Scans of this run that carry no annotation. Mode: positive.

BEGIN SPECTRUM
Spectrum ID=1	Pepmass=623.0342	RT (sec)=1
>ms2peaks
623.0322 : 999
558.0169 : 220
541.0085 : 107
540.0070 : 726
477.9902 : 243
475.9938 : 139
457.9852 : 48
455.9881 : 126
415.9710 : 91
413.9766 : 80
393.9711 : 122
351.9602 : 39
331.9556 : 44
END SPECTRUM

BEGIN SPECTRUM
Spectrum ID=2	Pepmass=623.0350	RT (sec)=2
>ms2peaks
623.0317 : 999
558.0175 : 249
541.0083 : 91
540.0060 : 785
477.9898 : 303
475.9926 : 145
457.9845 : 43
455.9881 : 158
415.9740 : 94
413.9779 : 90
393.9699 : 157
351.9590 : 46
331.9538 : 78
289.9435 : 37
125.9914 : 44
END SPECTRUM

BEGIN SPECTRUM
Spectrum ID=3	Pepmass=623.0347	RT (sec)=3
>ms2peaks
623.0317 : 999
558.0156 : 243
541.0090 : 88
540.0065 : 735
477.9901 : 285
475.9944 : 131
457.9849 : 41
455.9873 : 138
415.9727 : 77
413.9770 : 99
395.9658 : 36
393.9718 : 116
351.9597 : 47
331.9536 : 62
END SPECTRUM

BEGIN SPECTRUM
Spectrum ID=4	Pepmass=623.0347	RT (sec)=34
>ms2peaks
623.0327 : 999
559.0186 : 39
558.0172 : 242
541.0108 : 87
540.0064 : 877
478.9889 : 39
477.9890 : 314
475.9945 : 150
457.9851 : 39
455.9865 : 148
415.9736 : 92
413.9783 : 68
393.9706 : 152
353.9552 : 38
351.9594 : 54
331.9534 : 80
289.9434 : 43
END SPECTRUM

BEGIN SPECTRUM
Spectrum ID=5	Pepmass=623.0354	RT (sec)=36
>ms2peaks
623.0331 : 999
558.0179 : 265
541.0077 : 84
540.0077 : 732
477.9899 : 267
475.9927 : 143
457.9803 : 41
455.9887 : 112
415.9714 : 97
413.9775 : 76
393.9712 : 122
351.9616 : 59
331.9533 : 57
END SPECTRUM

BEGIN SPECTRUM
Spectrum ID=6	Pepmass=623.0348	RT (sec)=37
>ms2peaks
623.0319 : 999
558.0168 : 263
541.0087 : 87
540.0056 : 824
477.9899 : 249
475.9943 : 159
457.9814 : 40
455.9880 : 165
415.9733 : 98
413.9784 : 90
393.9702 : 140
351.9604 : 54
331.9539 : 82
289.9426 : 39
END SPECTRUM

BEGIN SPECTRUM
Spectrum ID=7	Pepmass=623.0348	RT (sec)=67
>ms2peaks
623.0325 : 999
558.0169 : 300
541.0087 : 91
540.0062 : 903
478.9869 : 42
477.9905 : 300
475.9938 : 136
457.9845 : 49
455.9872 : 173
415.9723 : 112
413.9764 : 88
395.9651 : 40
393.9711 : 158
353.9549 : 47
351.9605 : 44
331.9535 : 83
289.9440 : 47
END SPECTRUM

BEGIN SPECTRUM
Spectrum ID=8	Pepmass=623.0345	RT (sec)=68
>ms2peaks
623.0327 : 999
559.0229 : 38
558.0157 : 278
541.0096 : 93
540.0067 : 797
477.9899 : 308
475.9946 : 138
457.9857 : 51
455.9864 : 152
415.9720 : 105
413.9767 : 96
393.9701 : 117
351.9597 : 57
331.9537 : 78
END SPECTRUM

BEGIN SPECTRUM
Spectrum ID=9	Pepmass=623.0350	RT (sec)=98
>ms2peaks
623.0316 : 999
558.0181 : 291
541.0067 : 101
540.0070 : 990
477.9908 : 378
475.9947 : 214
457.9825 : 46
455.9883 : 145
415.9722 : 130
413.9749 : 79
395.9645 : 50
393.9717 : 198
353.9552 : 47
351.9615 : 59
331.9536 : 83
287.9492 : 43
END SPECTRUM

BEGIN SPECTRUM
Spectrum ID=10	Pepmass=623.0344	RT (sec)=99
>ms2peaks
623.0307 : 999
558.0175 : 270
541.0093 : 108
540.0073 : 895
477.9899 : 316
475.9931 : 171
457.9827 : 58
455.9869 : 161
415.9733 : 121
413.9778 : 95
393.9709 : 164
351.9624 : 57
331.9538 : 80
125.9909 : 50
END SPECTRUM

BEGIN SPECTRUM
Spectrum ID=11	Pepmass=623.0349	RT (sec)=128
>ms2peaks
623.0318 : 999
558.0173 : 220
541.0092 : 74
540.0068 : 724
477.9887 : 294
475.9954 : 127
455.9870 : 144
415.9724 : 93
413.9767 : 85
393.9716 : 124
353.9567 : 34
351.9603 : 55
331.9540 : 59
END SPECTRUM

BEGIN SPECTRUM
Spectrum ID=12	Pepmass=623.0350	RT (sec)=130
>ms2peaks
623.0319 : 999
558.0178 : 253
541.0087 : 85
540.0054 : 841
478.9904 : 41
477.9901 : 288
475.9924 : 156
457.9825 : 49
455.9868 : 124
415.9746 : 100
413.9769 : 95
393.9717 : 127
351.9600 : 47
331.9543 : 93
329.9590 : 39
289.9428 : 45
END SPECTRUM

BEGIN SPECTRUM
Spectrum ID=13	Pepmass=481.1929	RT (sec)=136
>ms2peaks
481.1890 : 999
250.1158 : 52
END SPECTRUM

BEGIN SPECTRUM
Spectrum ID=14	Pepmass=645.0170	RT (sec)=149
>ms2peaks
645.0200 : 50
643.2444 : 999
625.1436 : 61
END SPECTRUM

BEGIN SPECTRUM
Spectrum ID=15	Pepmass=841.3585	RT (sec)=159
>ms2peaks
572.1453 : 51
279.1422 : 456
261.1331 : 123
243.1256 : 66
225.1101 : 83
225.0768 : 61
223.0926 : 107
221.1042 : 293
203.0921 : 499
186.0887 : 54
185.0837 : 158
180.0932 : 67
174.0849 : 79
167.0696 : 49
161.0821 : 172
145.0486 : 92
144.0733 : 111
143.0695 : 999
113.0568 : 87
101.0580 : 55
97.0295 : 200
END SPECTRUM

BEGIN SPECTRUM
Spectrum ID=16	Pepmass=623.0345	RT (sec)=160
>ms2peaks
623.0327 : 999
558.0165 : 265
541.0085 : 99
540.0060 : 698
477.9879 : 247
475.9934 : 115
455.9903 : 115
415.9728 : 88
413.9742 : 65
393.9707 : 100
351.9608 : 51
331.9543 : 61
END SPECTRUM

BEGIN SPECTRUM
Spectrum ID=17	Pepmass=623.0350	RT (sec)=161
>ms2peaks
623.0311 : 999
559.0184 : 42
558.0170 : 294
541.0089 : 87
540.0064 : 823
478.9874 : 47
477.9913 : 297
475.9943 : 182
457.9878 : 43
455.9886 : 133
415.9733 : 101
413.9766 : 96
395.9656 : 36
393.9713 : 142
353.9547 : 47
351.9645 : 46
331.9539 : 72
289.9428 : 50
269.9383 : 44
END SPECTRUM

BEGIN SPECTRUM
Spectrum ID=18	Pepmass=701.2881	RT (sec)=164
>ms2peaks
701.2812 : 999
644.0078 : 50
562.1522 : 50
371.1392 : 59
80.9483 : 48
END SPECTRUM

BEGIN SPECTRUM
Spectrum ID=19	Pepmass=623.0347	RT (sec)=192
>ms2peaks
623.0322 : 999
558.0161 : 311
541.0059 : 92
540.0059 : 858
478.9865 : 41
477.9896 : 366
475.9927 : 190
457.9843 : 60
455.9879 : 158
415.9729 : 85
413.9779 : 122
393.9699 : 184
353.9543 : 46
351.9588 : 69
331.9540 : 76
291.9379 : 39
290.9277 : 42
289.9444 : 47
END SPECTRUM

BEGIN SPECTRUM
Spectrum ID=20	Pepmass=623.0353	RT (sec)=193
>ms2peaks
623.0316 : 999
559.0178 : 38
558.0159 : 332
541.0065 : 84
540.0070 : 865
477.9901 : 347
475.9955 : 168
457.9827 : 57
455.9875 : 159
415.9738 : 107
413.9759 : 107
393.9715 : 129
353.9551 : 50
351.9584 : 58
331.9548 : 63
289.9421 : 63
END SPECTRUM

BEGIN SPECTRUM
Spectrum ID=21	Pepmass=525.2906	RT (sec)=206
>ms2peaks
525.2877 : 999
388.1547 : 58
203.1001 : 96
173.0523 : 48
171.1133 : 61
165.0551 : 60
120.0815 : 108
END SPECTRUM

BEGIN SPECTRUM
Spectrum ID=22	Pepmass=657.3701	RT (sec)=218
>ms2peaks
657.3682 : 999
654.3409 : 59
456.2392 : 24
357.1884 : 26
347.1831 : 31
329.1682 : 24
229.1577 : 58
213.1584 : 29
195.0586 : 29
180.1081 : 29
86.0975 : 31
END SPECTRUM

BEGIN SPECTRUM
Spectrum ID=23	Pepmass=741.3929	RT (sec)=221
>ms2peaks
741.3905 : 999
715.9589 : 33
645.9960 : 34
626.2213 : 32
553.2728 : 33
428.1209 : 34
354.1111 : 40
86.0961 : 39
END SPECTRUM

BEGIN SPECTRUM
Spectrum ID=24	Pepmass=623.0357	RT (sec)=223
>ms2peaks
623.0317 : 999
558.0159 : 271
541.0110 : 99
540.0062 : 830
477.9908 : 283
475.9940 : 173
457.9843 : 41
455.9876 : 158
415.9753 : 78
413.9771 : 115
393.9714 : 153
353.9496 : 34
351.9589 : 66
331.9557 : 80
289.9459 : 47
125.9921 : 42
END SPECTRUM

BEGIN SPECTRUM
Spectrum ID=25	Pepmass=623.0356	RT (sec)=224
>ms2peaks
623.0308 : 999
559.0142 : 41
558.0185 : 267
541.0097 : 85
540.0063 : 919
478.9890 : 48
477.9895 : 296
475.9918 : 145
457.9828 : 40
455.9884 : 121
415.9728 : 80
413.9785 : 91
395.9688 : 38
393.9708 : 168
353.9542 : 41
351.9594 : 51
331.9548 : 79
END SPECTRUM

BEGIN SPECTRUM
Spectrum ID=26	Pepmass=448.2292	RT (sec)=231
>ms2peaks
448.2270 : 999
446.1837 : 53
445.7055 : 66
445.2196 : 75
397.2321 : 48
393.2051 : 50
326.1464 : 68
317.1569 : 59
279.0875 : 50
207.0710 : 47
202.0885 : 58
201.1234 : 47
183.1100 : 49
89.0577 : 50
86.1022 : 65
END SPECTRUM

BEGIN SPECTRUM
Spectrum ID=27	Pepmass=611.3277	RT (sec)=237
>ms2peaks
611.3234 : 999
609.3175 : 94
608.8182 : 56
608.3185 : 122
533.1037 : 25
529.3077 : 56
521.2718 : 27
492.2856 : 26
428.1690 : 29
349.1850 : 28
303.1829 : 45
133.0852 : 55
89.0607 : 136
END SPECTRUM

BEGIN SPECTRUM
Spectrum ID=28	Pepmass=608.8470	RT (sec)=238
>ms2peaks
607.3174 : 419
607.2260 : 321
532.3021 : 300
435.1378 : 336
393.2040 : 321
366.7242 : 310
323.1147 : 368
305.1503 : 466
303.1712 : 756
283.1812 : 352
265.1503 : 409
233.1658 : 331
217.1028 : 383
195.1187 : 393
177.1135 : 336
133.0852 : 999
END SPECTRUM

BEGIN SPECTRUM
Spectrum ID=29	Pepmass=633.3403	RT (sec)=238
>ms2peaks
633.3404 : 999
631.3456 : 32
630.8269 : 59
630.3186 : 57
619.3049 : 32
574.1541 : 35
523.5775 : 31
393.2108 : 56
359.1661 : 40
301.1330 : 36
177.1118 : 72
155.0708 : 38
133.0866 : 71
123.0789 : 33
89.0584 : 39
END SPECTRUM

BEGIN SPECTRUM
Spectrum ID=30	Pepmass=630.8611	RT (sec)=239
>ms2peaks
600.3428 : 151
481.2853 : 161
440.2170 : 140
285.0369 : 156
177.1137 : 301
133.0864 : 999
109.0275 : 135
89.0578 : 142
END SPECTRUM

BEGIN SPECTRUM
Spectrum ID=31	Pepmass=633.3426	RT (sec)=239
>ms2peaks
633.3368 : 999
630.8304 : 77
630.3350 : 171
614.3478 : 25
481.2428 : 28
472.2689 : 27
438.1588 : 28
390.1719 : 27
331.1742 : 39
303.1708 : 27
239.1501 : 28
221.1393 : 52
179.0807 : 28
177.1124 : 91
175.0940 : 27
153.0839 : 42
133.0870 : 180
89.0615 : 55
87.0441 : 34
END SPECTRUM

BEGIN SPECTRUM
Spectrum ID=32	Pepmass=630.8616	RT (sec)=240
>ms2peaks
481.2674 : 204
437.2370 : 263
375.2005 : 179
287.1475 : 247
283.1811 : 325
253.1308 : 189
184.1042 : 235
177.1143 : 458
134.0901 : 257
133.0856 : 999
99.0443 : 257
89.0605 : 857
END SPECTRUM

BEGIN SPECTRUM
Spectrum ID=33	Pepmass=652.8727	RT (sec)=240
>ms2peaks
651.2538 : 273
650.3561 : 479
649.3801 : 345
644.3666 : 439
592.2969 : 331
525.2742 : 269
481.2610 : 322
437.2377 : 439
394.2163 : 260
393.2161 : 430
349.1907 : 287
347.1389 : 287
287.1542 : 264
263.1396 : 314
243.1229 : 291
228.1480 : 269
133.0868 : 999
89.0588 : 569
86.0985 : 260
END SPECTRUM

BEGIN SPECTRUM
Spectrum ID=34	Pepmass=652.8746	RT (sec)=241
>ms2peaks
651.3530 : 199
651.2665 : 199
614.8718 : 145
349.1797 : 230
331.1729 : 153
305.1512 : 145
199.0965 : 233
177.1160 : 449
134.0917 : 192
133.0851 : 999
131.0709 : 189
89.0608 : 519
87.0456 : 225
END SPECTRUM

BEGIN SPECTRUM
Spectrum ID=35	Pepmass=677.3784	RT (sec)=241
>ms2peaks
675.3510 : 262
675.1465 : 162
674.8522 : 478
674.3594 : 999
666.8892 : 131
375.2041 : 150
371.2314 : 170
371.1914 : 125
331.1732 : 162
320.1457 : 133
305.1574 : 187
287.1476 : 143
283.1823 : 122
243.1293 : 245
239.1471 : 332
177.1136 : 349
133.0867 : 783
89.0598 : 461
END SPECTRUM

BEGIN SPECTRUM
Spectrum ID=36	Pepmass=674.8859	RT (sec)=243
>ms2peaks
673.3754 : 254
570.3296 : 215
569.3163 : 251
525.2862 : 413
437.2311 : 219
419.2138 : 201
393.2095 : 431
331.1768 : 314
305.1547 : 254
197.1100 : 328
177.1121 : 858
157.0873 : 222
133.0850 : 999
89.0611 : 646
END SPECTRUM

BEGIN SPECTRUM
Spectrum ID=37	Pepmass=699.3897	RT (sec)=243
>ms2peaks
697.3834 : 480
696.8739 : 822
696.3693 : 999
688.8845 : 231
688.3835 : 284
644.0170 : 438
633.5023 : 227
616.2183 : 246
481.2515 : 369
394.2215 : 353
389.1827 : 227
371.1305 : 231
357.1891 : 296
353.2235 : 300
349.1853 : 553
327.2042 : 415
315.1854 : 246
261.1360 : 242
257.1415 : 250
243.1234 : 227
177.1130 : 523
133.0868 : 945
131.0721 : 227
113.0630 : 269
END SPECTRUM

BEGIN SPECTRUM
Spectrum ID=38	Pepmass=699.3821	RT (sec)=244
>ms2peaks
699.3772 : 999
697.3843 : 66
696.8743 : 65
696.3638 : 90
696.2892 : 23
689.3760 : 30
688.3916 : 29
644.0129 : 94
623.9037 : 18
525.2874 : 38
511.1734 : 18
482.2665 : 21
481.2548 : 28
477.2596 : 18
463.2527 : 20
437.2411 : 34
393.2168 : 32
375.2015 : 41
357.1983 : 28
349.1877 : 27
331.1757 : 40
305.1576 : 29
199.0957 : 26
177.1138 : 59
175.0993 : 19
133.0858 : 116
131.0724 : 19
89.0615 : 76
END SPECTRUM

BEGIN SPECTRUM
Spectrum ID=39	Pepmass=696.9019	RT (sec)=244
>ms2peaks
689.2135 : 161
688.8904 : 191
688.3882 : 263
660.7670 : 156
393.2053 : 481
349.1876 : 542
327.2097 : 180
305.1556 : 408
287.1462 : 196
239.1513 : 234
217.1100 : 188
177.1137 : 362
157.0872 : 164
133.0867 : 835
89.0598 : 999
END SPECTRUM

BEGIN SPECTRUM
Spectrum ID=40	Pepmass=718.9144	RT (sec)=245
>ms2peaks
710.8993 : 328
710.3928 : 169
525.2805 : 172
481.2690 : 106
406.1738 : 113
349.1800 : 109
333.1898 : 142
331.1742 : 199
305.1667 : 145
261.1352 : 167
183.1051 : 111
177.1123 : 457
133.0862 : 999
89.0591 : 493
END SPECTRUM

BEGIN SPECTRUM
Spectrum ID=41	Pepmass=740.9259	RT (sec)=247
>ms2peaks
739.3287 : 338
732.4180 : 316
569.3087 : 179
556.1921 : 200
530.9802 : 238
481.2680 : 241
463.2722 : 179
437.2347 : 304
393.2061 : 351
323.1503 : 232
305.1624 : 338
287.1507 : 291
245.1362 : 182
219.1234 : 210
177.1155 : 648
175.1005 : 222
144.0781 : 204
133.0842 : 999
89.0606 : 770
87.0414 : 179
END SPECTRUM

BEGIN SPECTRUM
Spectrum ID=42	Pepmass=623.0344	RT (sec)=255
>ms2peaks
623.0326 : 999
559.0195 : 41
558.0147 : 251
541.0090 : 99
540.0070 : 979
478.9910 : 53
477.9883 : 324
475.9935 : 152
457.9837 : 46
455.9864 : 165
415.9717 : 128
413.9783 : 118
395.9633 : 37
393.9703 : 179
351.9599 : 57
333.9543 : 39
331.9532 : 88
311.9488 : 39
290.9313 : 40
289.9425 : 44
END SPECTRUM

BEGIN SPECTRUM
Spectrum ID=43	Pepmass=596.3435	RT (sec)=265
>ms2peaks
594.3351 : 101
593.3297 : 318
470.2576 : 43
469.2545 : 157
468.2480 : 168
467.2394 : 23
346.1770 : 52
345.1740 : 409
344.1717 : 999
343.1654 : 455
271.1444 : 10
END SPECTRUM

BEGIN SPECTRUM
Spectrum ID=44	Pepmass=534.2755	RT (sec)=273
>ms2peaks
532.2631 : 75
512.2697 : 63
511.2643 : 244
501.2787 : 57
495.2560 : 60
485.2591 : 63
484.2671 : 340
483.2647 : 675
482.2651 : 51
466.2536 : 219
465.2540 : 880
452.2477 : 60
451.2334 : 55
449.2545 : 69
448.2454 : 343
447.2415 : 999
445.2286 : 65
430.2395 : 139
429.2330 : 901
412.2255 : 114
411.2206 : 587
393.2095 : 176
367.1060 : 52
180.1000 : 75
END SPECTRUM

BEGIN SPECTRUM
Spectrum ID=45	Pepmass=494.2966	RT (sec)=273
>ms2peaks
494.2965 : 54
492.2148 : 112
483.2650 : 48
453.2573 : 58
448.2590 : 61
447.2383 : 146
433.2248 : 46
430.2357 : 83
429.2311 : 203
416.3437 : 62
415.3419 : 433
414.3370 : 999
412.2203 : 46
411.2184 : 111
397.3281 : 228
396.3257 : 562
367.1256 : 87
323.1389 : 44
309.1248 : 54
252.1193 : 52
147.1144 : 42
END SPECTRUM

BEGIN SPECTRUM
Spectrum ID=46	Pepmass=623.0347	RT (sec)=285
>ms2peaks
623.0308 : 999
558.0168 : 312
541.0118 : 105
540.0057 : 830
477.9913 : 318
475.9947 : 201
457.9814 : 63
455.9872 : 153
415.9743 : 97
413.9786 : 97
393.9721 : 143
351.9585 : 40
331.9557 : 67
289.9447 : 45
287.9453 : 39
END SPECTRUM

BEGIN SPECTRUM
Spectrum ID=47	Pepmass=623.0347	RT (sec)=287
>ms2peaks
623.0318 : 999
558.0136 : 292
541.0095 : 105
540.0054 : 911
478.9797 : 54
477.9901 : 371
475.9932 : 203
457.9821 : 53
455.9869 : 169
415.9770 : 95
413.9776 : 108
395.9643 : 54
393.9729 : 196
353.9629 : 35
351.9612 : 74
331.9586 : 58
291.9377 : 60
289.9464 : 56
125.9911 : 34
END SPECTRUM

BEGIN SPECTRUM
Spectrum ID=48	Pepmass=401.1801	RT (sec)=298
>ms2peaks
388.2153 : 84
387.2074 : 174
374.2101 : 105
342.1979 : 122
329.1854 : 81
314.1891 : 94
303.1703 : 64
299.1752 : 84
269.1664 : 62
258.1319 : 65
257.1266 : 55
254.1363 : 116
240.1656 : 57
215.1254 : 56
198.1149 : 57
195.1135 : 88
181.1055 : 149
180.1017 : 999
167.0900 : 90
166.0863 : 815
161.1335 : 72
148.1109 : 98
134.0952 : 57
124.0770 : 110
121.0861 : 164
109.1030 : 68
82.0642 : 54
79.0567 : 62
END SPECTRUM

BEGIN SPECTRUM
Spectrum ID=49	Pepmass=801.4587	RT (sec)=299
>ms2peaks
677.3751 : 67
676.3627 : 90
513.3043 : 68
512.2907 : 259
511.2900 : 955
509.2028 : 55
500.2911 : 64
499.2975 : 183
387.2171 : 187
374.2059 : 259
305.1806 : 68
304.1718 : 165
303.1720 : 999
303.1295 : 61
209.1277 : 166
180.1052 : 128
END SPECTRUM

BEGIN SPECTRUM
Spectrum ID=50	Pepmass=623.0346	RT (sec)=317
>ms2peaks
623.0323 : 999
558.0176 : 347
541.0106 : 110
540.0057 : 987
477.9891 : 396
475.9946 : 235
457.9831 : 56
455.9864 : 131
415.9734 : 148
413.9759 : 86
411.9801 : 44
395.9679 : 46
393.9711 : 222
373.9664 : 55
351.9592 : 69
331.9550 : 86
290.9294 : 57
289.9443 : 47
END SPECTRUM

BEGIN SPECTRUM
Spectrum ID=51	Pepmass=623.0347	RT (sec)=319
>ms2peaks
623.0322 : 999
558.0198 : 248
541.0115 : 111
540.0057 : 953
477.9907 : 277
475.9938 : 136
457.9843 : 40
455.9871 : 167
415.9736 : 121
413.9769 : 122
393.9695 : 115
353.9565 : 50
351.9597 : 63
331.9534 : 59
289.9428 : 45
274.9337 : 36
END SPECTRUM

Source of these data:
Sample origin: Homo sapiens
Instrument: maXis
Clinical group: inflammatory bowel disease
Material: feces
Data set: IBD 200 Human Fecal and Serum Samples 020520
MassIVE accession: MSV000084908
